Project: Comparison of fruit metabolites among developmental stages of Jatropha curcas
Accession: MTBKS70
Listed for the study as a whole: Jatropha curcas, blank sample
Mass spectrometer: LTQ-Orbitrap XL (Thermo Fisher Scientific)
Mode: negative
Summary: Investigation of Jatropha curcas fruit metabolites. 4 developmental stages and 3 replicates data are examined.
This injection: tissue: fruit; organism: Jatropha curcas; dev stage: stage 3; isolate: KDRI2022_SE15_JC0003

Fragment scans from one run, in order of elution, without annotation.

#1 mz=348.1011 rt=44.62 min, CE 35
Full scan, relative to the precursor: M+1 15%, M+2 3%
peakList <- data.frame(mass = c(207.049, 304.122),
  h = c(100.0, 90.8))

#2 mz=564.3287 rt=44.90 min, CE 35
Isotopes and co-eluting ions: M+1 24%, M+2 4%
peakList <- data.frame(mass = c(279.299, 504.136),
  h = c(1.3, 100.0))

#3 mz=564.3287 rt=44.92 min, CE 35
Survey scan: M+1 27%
peakList <- data.frame(mass = c(279.348, 504.188),
  h = c(1.2, 100.0))

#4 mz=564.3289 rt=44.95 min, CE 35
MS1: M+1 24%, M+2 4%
peakList <- data.frame(mass = c(279.249, 504.147),
  h = c(1.2, 100.0))

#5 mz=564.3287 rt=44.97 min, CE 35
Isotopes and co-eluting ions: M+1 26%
peakList <- data.frame(mass = c(279.393, 504.171),
  h = c(1.3, 100.0))

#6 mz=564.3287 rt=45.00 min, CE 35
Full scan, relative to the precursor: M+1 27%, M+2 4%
peakList <- data.frame(mass = c(279.286, 504.110),
  h = c(1.1, 100.0))

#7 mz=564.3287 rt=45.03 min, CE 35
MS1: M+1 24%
peakList <- data.frame(mass = c(279.241, 504.195),
  h = c(1.2, 100.0))

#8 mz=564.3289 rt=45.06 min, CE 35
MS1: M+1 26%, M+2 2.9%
peakList <- data.frame(mass = c(279.317, 504.174),
  h = c(1.2, 100.0))

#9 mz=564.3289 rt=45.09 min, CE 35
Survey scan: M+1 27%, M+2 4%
peakList <- data.frame(mass = c(279.323, 504.156),
  h = c(1.3, 100.0))

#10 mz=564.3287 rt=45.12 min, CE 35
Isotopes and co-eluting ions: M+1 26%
peakList <- data.frame(mass = c(279.366, 504.153),
  h = c(1.5, 100.0))

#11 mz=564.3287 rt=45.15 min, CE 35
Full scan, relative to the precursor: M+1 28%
peakList <- data.frame(mass = c(279.330, 504.177),
  h = c(1.4, 100.0))

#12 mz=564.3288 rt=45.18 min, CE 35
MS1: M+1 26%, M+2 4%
peakList <- data.frame(mass = c(279.332, 504.140),
  h = c(1.3, 100.0))

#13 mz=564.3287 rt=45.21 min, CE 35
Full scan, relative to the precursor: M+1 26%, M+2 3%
peakList <- data.frame(mass = c(279.399, 504.119),
  h = c(1.4, 100.0))

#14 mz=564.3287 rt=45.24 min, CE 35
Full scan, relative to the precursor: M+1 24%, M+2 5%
peakList <- data.frame(mass = c(279.345, 504.153),
  h = c(1.2, 100.0))

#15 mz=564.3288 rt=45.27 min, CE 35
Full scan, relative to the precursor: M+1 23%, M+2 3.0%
peakList <- data.frame(mass = c(279.384, 504.116),
  h = c(1.2, 100.0))

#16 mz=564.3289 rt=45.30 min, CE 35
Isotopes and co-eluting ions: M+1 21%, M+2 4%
peakList <- data.frame(mass = c(279.338, 504.135),
  h = c(1.0, 100.0))

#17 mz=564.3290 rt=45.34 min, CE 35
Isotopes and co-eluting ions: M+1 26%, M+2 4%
peakList <- data.frame(mass = c(279.298, 504.173),
  h = c(1.2, 100.0))

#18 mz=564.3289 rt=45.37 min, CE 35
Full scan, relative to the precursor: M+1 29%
peakList <- data.frame(mass = c(504.122),
  h = c(100.0))

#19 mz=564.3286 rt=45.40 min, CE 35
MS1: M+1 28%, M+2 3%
peakList <- data.frame(mass = c(279.217, 504.151),
  h = c(1.3, 100.0))

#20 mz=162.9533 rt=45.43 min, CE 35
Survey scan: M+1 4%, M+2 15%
peakList <- data.frame(mass = c(78.108, 118.944, 125.046, 127.014, 135.043, 143.177),
  h = c(3.1, 1.3, 100.0, 95.2, 3.7, 5.9))

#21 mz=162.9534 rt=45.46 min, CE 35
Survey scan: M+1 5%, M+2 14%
peakList <- data.frame(mass = c(77.181, 125.057, 126.946),
  h = c(5.9, 68.3, 100.0))

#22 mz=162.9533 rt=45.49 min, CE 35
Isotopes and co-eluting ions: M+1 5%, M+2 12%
peakList <- data.frame(mass = c(119.024, 125.019, 127.045, 143.035, 145.150),
  h = c(19.7, 100.0, 95.8, 2.6, 5.0))

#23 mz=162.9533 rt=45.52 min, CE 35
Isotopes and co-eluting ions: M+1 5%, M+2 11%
peakList <- data.frame(mass = c(119.018, 125.059, 126.978, 134.935, 142.993),
  h = c(2.5, 94.0, 100.0, 2.3, 2.6))

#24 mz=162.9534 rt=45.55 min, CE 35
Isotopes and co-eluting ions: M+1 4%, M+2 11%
peakList <- data.frame(mass = c(119.144, 125.026, 127.017),
  h = c(9.2, 100.0, 83.7))

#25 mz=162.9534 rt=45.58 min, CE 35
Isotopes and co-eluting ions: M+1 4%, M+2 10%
peakList <- data.frame(mass = c(125.015, 127.021, 134.985),
  h = c(90.9, 100.0, 10.7))

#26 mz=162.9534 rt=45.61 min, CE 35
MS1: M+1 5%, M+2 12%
peakList <- data.frame(mass = c(73.974, 119.130, 120.082, 125.034, 127.013, 143.089, 144.823),
  h = c(2.5, 8.8, 5.2, 73.2, 100.0, 4.6, 2.8))

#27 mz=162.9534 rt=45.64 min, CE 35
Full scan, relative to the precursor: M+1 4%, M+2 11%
peakList <- data.frame(mass = c(119.134, 125.056, 127.000, 145.180),
  h = c(9.5, 82.4, 100.0, 2.4))

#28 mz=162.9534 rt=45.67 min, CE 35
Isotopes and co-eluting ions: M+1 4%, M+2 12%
peakList <- data.frame(mass = c(89.037, 119.050, 120.122, 124.987, 126.990, 133.048, 134.098, 140.925),
  h = c(1.9, 3.4, 1.7, 100.0, 89.0, 2.2, 5.4, 2.6))

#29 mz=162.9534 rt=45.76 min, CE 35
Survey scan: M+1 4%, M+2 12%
peakList <- data.frame(mass = c(77.057, 116.847, 120.889, 125.037, 127.026, 145.172),
  h = c(3.2, 2.7, 2.9, 67.3, 100.0, 3.2))

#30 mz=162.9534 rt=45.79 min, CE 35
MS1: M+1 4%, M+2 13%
peakList <- data.frame(mass = c(101.052, 125.028, 127.067, 133.972),
  h = c(4.2, 100.0, 95.2, 2.7))
